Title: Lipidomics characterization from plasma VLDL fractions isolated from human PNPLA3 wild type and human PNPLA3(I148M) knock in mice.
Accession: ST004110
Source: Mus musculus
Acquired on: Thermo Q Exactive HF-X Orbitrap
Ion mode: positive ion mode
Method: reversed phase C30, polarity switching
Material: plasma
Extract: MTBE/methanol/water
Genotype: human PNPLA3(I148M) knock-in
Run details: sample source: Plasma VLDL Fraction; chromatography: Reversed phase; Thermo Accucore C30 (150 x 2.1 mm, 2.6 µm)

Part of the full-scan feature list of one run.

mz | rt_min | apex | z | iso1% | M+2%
219.1451 | 13.53 | 1.8e5 | - | - | -
494.4765 | 13.53 | 1.4e5 | - | - | -
381.3406 | 13.55 | 1.3e5 | - | - | -
767.6297 | 13.55 | 1.3e5 | - | - | -
750.5447 | 13.56 | 6.3e5 | 1 | 34 | -
719.6504 | 13.56 | 1.4e5 | - | - | -
780.6356 | 13.57 | 3.3e5 | - | - | -
233.1537 | 13.60 | 1.3e5 | - | - | -
393.3366 | 13.62 | 2.1e5 | - | - | -
405.1257 | 13.62 | 1.7e5 | - | - | -
221.1760 | 13.62 | 1.6e5 | - | - | -
781.6394 | 13.62 | 1.5e5 | - | - | -
209.1008 | 13.63 | 5.4e5 | - | - | -
277.0693 | 13.63 | 2.0e5 | - | - | -
245.1721 | 13.63 | 1.9e5 | - | - | -
276.1068 | 13.63 | 1.7e5 | - | - | -
356.9095 | 13.63 | 1.3e5 | - | - | -
307.2491 | 13.63 | 1.3e5 | - | - | -
742.5753 | 13.65 | 4.4e5 | 1 | 43 | -
252.1810 | 13.65 | 1.7e5 | - | - | -
204.1595 | 13.65 | 1.4e5 | - | - | -
339.2141 | 13.65 | 1.4e5 | - | - | -
291.2538 | 13.65 | 1.4e5 | - | - | -
293.2699 | 13.65 | 1.3e5 | - | - | -
338.1080 | 13.66 | 1.8e5 | - | - | -
207.0854 | 13.66 | 1.5e5 | - | - | -
536.6135 | 13.68 | 4.9e5 | 1 | 49 | -
799.6050 | 13.68 | 2.1e5 | - | - | -
430.3642 | 13.68 | 1.3e5 | - | - | -
309.1673 | 13.68 | 1.2e5 | - | - | -
724.5295 | 13.69 | 6.0e5 | 1 | 59 | -
571.4619 | 13.71 | 3.2e5 | - | - | -
457.2774 | 13.71 | 1.8e5 | - | - | -
704.5223 | 13.72 | 1.4e5 | - | - | -
211.1806 | 13.74 | 1.9e5 | - | - | -
812.6091 | 13.74 | 1.7e5 | - | - | -
453.3255 | 13.74 | 1.6e5 | - | - | -
718.5750 | 13.74 | 1.3e5 | - | - | -
443.1831 | 13.75 | 1.7e5 | - | - | -
266.1728 | 13.75 | 1.5e5 | - | - | -
224.1502 | 13.75 | 1.5e5 | - | - | -
737.6446 | 13.77 | 1.8e5 | - | - | -
226.0992 | 13.77 | 1.5e5 | - | - | -
255.1062 | 13.78 | 3.3e5 | - | - | -
730.6861 | 13.80 | 3.2e5 | 1 | 49 | -
906.6073 | 13.80 | 1.6e5 | - | - | -
309.2035 | 13.80 | 1.5e5 | - | - | -
331.1126 | 13.81 | 2.0e5 | - | - | -
351.3299 | 13.81 | 1.6e5 | - | - | -
665.5820 | 13.84 | 5.3e5 | - | - | -
658.5416 | 13.84 | 3.6e5 | 1 | 54 | -
801.7208 | 13.84 | 2.1e5 | - | - | -
231.1201 | 13.84 | 1.6e5 | - | - | -
356.2854 | 13.84 | 1.3e5 | - | - | -
715.6680 | 13.85 | 4.7e5 | 1 | 43 | -
693.6875 | 13.85 | 4.4e5 | 1 | 47 | -
820.6232 | 13.85 | 1.6e5 | - | - | -
309.1306 | 13.85 | 1.3e5 | - | - | -
308.2433 | 13.90 | 1.5e5 | - | - | -
313.1983 | 13.91 | 1.7e5 | - | - | -
353.2297 | 13.91 | 1.3e5 | - | - | -
208.6456 | 13.93 | 3.5e5 | - | - | -
666.5860 | 13.93 | 2.9e5 | - | - | -
208.6520 | 13.93 | 2.6e5 | - | - | -
274.2015 | 13.93 | 1.9e5 | - | - | -
798.7207 | 13.93 | 1.7e5 | - | - | -
339.3453 | 13.93 | 1.7e5 | - | - | -
208.9027 | 13.93 | 1.6e5 | - | - | -
241.1295 | 13.93 | 1.6e5 | - | - | -
323.2190 | 13.93 | 1.4e5 | - | - | -
295.2129 | 13.93 | 1.3e5 | - | - | -
208.8965 | 13.94 | 2.0e5 | - | - | -
287.1466 | 13.94 | 1.8e5 | - | - | -
437.3609 | 13.96 | 1.4e5 | - | - | -
365.1359 | 13.97 | 5.3e5 | - | - | -
838.6152 | 13.97 | 2.3e5 | - | - | -
252.1448 | 13.97 | 1.9e5 | - | - | -
245.1361 | 13.97 | 1.3e5 | - | - | -
327.2021 | 13.97 | 1.3e5 | - | - | -
269.1607 | 13.99 | 1.8e5 | - | - | -
771.6095 | 13.99 | 1.5e5 | - | - | -
691.5991 | 13.99 | 1.4e5 | - | - | -
858.5908 | 13.99 | 1.3e5 | - | - | -
246.1206 | 13.99 | 1.3e5 | - | - | -
374.3783 | 14.00 | 1.6e5 | - | - | -
453.3982 | 14.00 | 1.5e5 | - | - | -
248.1241 | 14.00 | 1.5e5 | - | - | -
700.5279 | 14.00 | 1.5e5 | - | - | -
757.6231 | 14.00 | 1.4e5 | - | - | -
756.5521 | 14.01 | 2.8e5 | - | - | -
726.5441 | 14.01 | 2.1e5 | - | - | -
812.6083 | 14.01 | 2.0e5 | - | - | -
266.1967 | 14.01 | 1.5e5 | - | - | -
295.2493 | 14.01 | 1.3e5 | - | - | -
213.0870 | 14.03 | 2.7e5 | - | - | -
275.1236 | 14.03 | 2.5e5 | - | - | -
432.2808 | 14.03 | 2.0e5 | - | - | -
257.1722 | 14.03 | 1.7e5 | - | - | -
293.1722 | 14.03 | 1.4e5 | - | - | -
241.0956 | 14.03 | 1.3e5 | - | - | -
746.5978 | 14.03 | 1.3e5 | - | - | -
242.0348 | 14.04 | 2.2e5 | - | - | -
237.1341 | 14.04 | 2.0e5 | - | - | -
243.0194 | 14.04 | 1.8e5 | - | - | -
339.2141 | 14.04 | 1.7e5 | - | - | -
512.3014 | 14.04 | 1.5e5 | - | - | -
280.1761 | 14.04 | 1.4e5 | - | - | -
595.5239 | 14.04 | 1.4e5 | - | - | -
229.1047 | 14.04 | 1.4e5 | - | - | -
679.6348 | 14.04 | 1.4e5 | - | - | -
255.1451 | 14.04 | 1.4e5 | - | - | -
271.1765 | 14.04 | 1.3e5 | - | - | -
815.7170 | 14.04 | 1.3e5 | - | - | -
429.3189 | 14.04 | 1.3e5 | - | - | -
390.2981 | 14.04 | 1.3e5 | - | - | -
392.2880 | 14.06 | 1.5e5 | - | - | -
830.7102 | 14.06 | 1.3e5 | - | - | -
730.6632 | 14.07 | 2.1e5 | - | - | -
771.5754 | 14.07 | 2.1e5 | 2 | 68 | -
850.5560 | 14.07 | 1.8e5 | - | - | -
257.1607 | 14.07 | 1.7e5 | - | - | -
323.1456 | 14.07 | 1.5e5 | - | - | -
760.9740 | 14.07 | 1.5e5 | - | - | -
717.6141 | 14.07 | 1.5e5 | - | - | -
213.1711 | 14.07 | 1.5e5 | - | - | -
407.3354 | 14.07 | 1.4e5 | - | - | -
205.0749 | 14.07 | 1.3e5 | - | - | -
211.0928 | 14.09 | 1.8e5 | - | - | -
268.1761 | 14.09 | 1.8e5 | - | - | -
513.4199 | 14.09 | 1.7e5 | - | - | -
576.5567 | 14.09 | 1.5e5 | - | - | -
343.2243 | 14.09 | 1.5e5 | - | - | -
311.2558 | 14.09 | 1.5e5 | - | - | -
225.0654 | 14.09 | 1.5e5 | - | - | -
601.4724 | 14.09 | 1.4e5 | - | - | -
746.6592 | 14.10 | 4.4e5 | - | - | -
745.6922 | 14.10 | 1.3e5 | - | - | -
875.7564 | 14.12 | 2.0e5 | - | - | -
268.1023 | 14.12 | 1.7e5 | - | - | -
775.6951 | 14.12 | 1.6e5 | - | - | -
227.1004 | 14.12 | 1.6e5 | - | - | -
365.1924 | 14.12 | 1.3e5 | - | - | -
798.6013 | 14.13 | 4.2e5 | 1 | 47 | -
760.6532 | 14.13 | 3.2e5 | - | - | -
707.4921 | 14.13 | 1.8e5 | - | - | -
240.1706 | 14.13 | 1.3e5 | - | - | -
281.1723 | 14.15 | 1.6e5 | - | - | -
309.1306 | 14.15 | 1.4e5 | - | - | -
338.2177 | 14.15 | 1.3e5 | - | - | -
226.1299 | 14.16 | 1.6e5 | - | - | -
546.2856 | 14.16 | 1.6e5 | - | - | -
703.5409 | 14.16 | 1.4e5 | - | - | -
506.5133 | 14.16 | 1.4e5 | - | - | -
333.2400 | 14.16 | 1.4e5 | - | - | -
266.1727 | 14.17 | 1.7e5 | - | - | -
783.6372 | 14.19 | 5.2e5 | - | - | -
252.1812 | 14.19 | 1.5e5 | - | - | -
283.2130 | 14.19 | 1.3e5 | - | - | -
257.1359 | 14.20 | 1.6e5 | - | - | -
309.2033 | 14.22 | 1.7e5 | - | - | -
245.1720 | 14.22 | 1.6e5 | - | - | -
784.6408 | 14.23 | 3.0e5 | - | - | -
262.1132 | 14.23 | 2.0e5 | - | - | -
289.1621 | 14.23 | 1.7e5 | - | - | -
210.1602 | 14.23 | 1.5e5 | - | - | -
533.5410 | 14.25 | 2.0e5 | - | - | -
381.1496 | 14.25 | 1.5e5 | - | - | -
437.3605 | 14.25 | 1.5e5 | - | - | -
576.5571 | 14.25 | 1.5e5 | - | - | -
266.1475 | 14.25 | 1.5e5 | - | - | -
335.2190 | 14.25 | 1.4e5 | - | - | -
246.2428 | 14.25 | 1.3e5 | - | - | -
634.5409 | 14.26 | 3.8e5 | - | - | -
838.6245 | 14.26 | 2.9e5 | - | - | -
635.5454 | 14.26 | 2.6e5 | - | - | -
537.3955 | 14.26 | 2.4e5 | - | - | -
393.3333 | 14.26 | 1.4e5 | - | - | -
256.0870 | 14.28 | 1.5e5 | - | - | -
297.2034 | 14.28 | 1.5e5 | - | - | -
280.1761 | 14.28 | 1.3e5 | - | - | -
308.2433 | 14.28 | 1.3e5 | - | - | -
302.3054 | 14.28 | 1.2e5 | - | - | -
261.0659 | 14.29 | 4.0e5 | - | - | -
725.6879 | 14.29 | 3.0e5 | - | - | -
770.6897 | 14.29 | 2.6e5 | - | - | -
240.1530 | 14.29 | 1.4e5 | - | - | -
214.1802 | 14.29 | 1.4e5 | - | - | -
275.2775 | 14.29 | 1.3e5 | - | - | -
679.5756 | 14.31 | 6.4e5 | - | - | -
729.6613 | 14.31 | 5.3e5 | 1 | 38 | -
739.5719 | 14.31 | 5.0e5 | 1 | 50 | -
810.5307 | 14.31 | 4.1e5 | 1 | 58 | -
751.6327 | 14.31 | 2.6e5 | - | - | -
814.7151 | 14.31 | 2.4e5 | 1 | 66 | -
532.4398 | 14.31 | 2.2e5 | - | - | -
313.1167 | 14.31 | 2.0e5 | - | - | -
390.2979 | 14.31 | 1.7e5 | - | - | -
706.5945 | 14.31 | 1.6e5 | - | - | -
231.1592 | 14.31 | 1.6e5 | - | - | -
337.1603 | 14.31 | 1.5e5 | - | - | -
